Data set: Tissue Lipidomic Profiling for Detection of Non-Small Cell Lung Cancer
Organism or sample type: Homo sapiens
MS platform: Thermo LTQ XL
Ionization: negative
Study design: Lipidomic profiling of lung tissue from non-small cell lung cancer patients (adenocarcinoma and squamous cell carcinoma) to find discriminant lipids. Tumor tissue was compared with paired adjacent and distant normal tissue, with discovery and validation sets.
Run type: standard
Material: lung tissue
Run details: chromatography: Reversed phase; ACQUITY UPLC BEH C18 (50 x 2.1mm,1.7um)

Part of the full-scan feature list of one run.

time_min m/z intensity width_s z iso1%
5.28 112.9840 2.3e6 14 - -
5.30 257.8184 3.3e4 13 - -
5.30 230.0311 2.9e4 12 - -
5.32 136.9977 1.2e5 53 - -
5.32 135.0297 1.1e5 13 - -
5.40 124.9977 1.0e6 8 - -
5.42 121.0279 1.7e5 227 - -
5.48 125.8985 3.1e4 27 - -
5.52 121.0027 3.1e5 20 - -
5.54 124.9977 1.1e6 8 - -
5.56 167.0085 2.7e4 73 - -
5.60 1175.7762 5.2e4 12 1 59
5.72 124.9977 1.0e6 15 - -
5.74 125.8986 2.9e4 17 - -
5.83 249.9773 1.2e5 6 - -
5.83 215.8675 8.3e4 6 - -
5.83 205.8385 8.1e4 6 - -
5.83 207.8356 7.9e4 6 - -
5.83 125.8716 4.4e4 4 - -
5.83 164.8347 4.3e4 6 - -
5.83 212.8807 2.5e4 24 - -
5.85 132.8663 2.6e5 24 - -
5.85 162.8376 1.0e5 7 - -
5.85 160.8405 9.6e4 11 - -
5.85 235.9251 9.0e4 6 - -
5.85 197.8067 5.6e4 6 - -
5.85 195.8096 4.4e4 11 - -
5.85 122.8925 3.3e4 9 - -
5.85 255.8214 2.9e4 7 - -
5.87 125.8984 3.5e4 14 - -
5.93 112.9840 2.2e6 49 - -
5.93 137.0229 8.5e4 56 - -
5.95 121.0027 3.1e5 18 - -
5.95 136.0137 9.8e4 227 - -
5.97 124.9977 1.1e6 12 - -
6.05 112.9817 3.8e4 7 - -
6.07 126.9034 1.7e5 165 - -
6.11 249.9773 1.2e5 5 - -
6.13 231.9307 8.8e4 8 - -
6.13 187.9406 5.7e4 5 - -
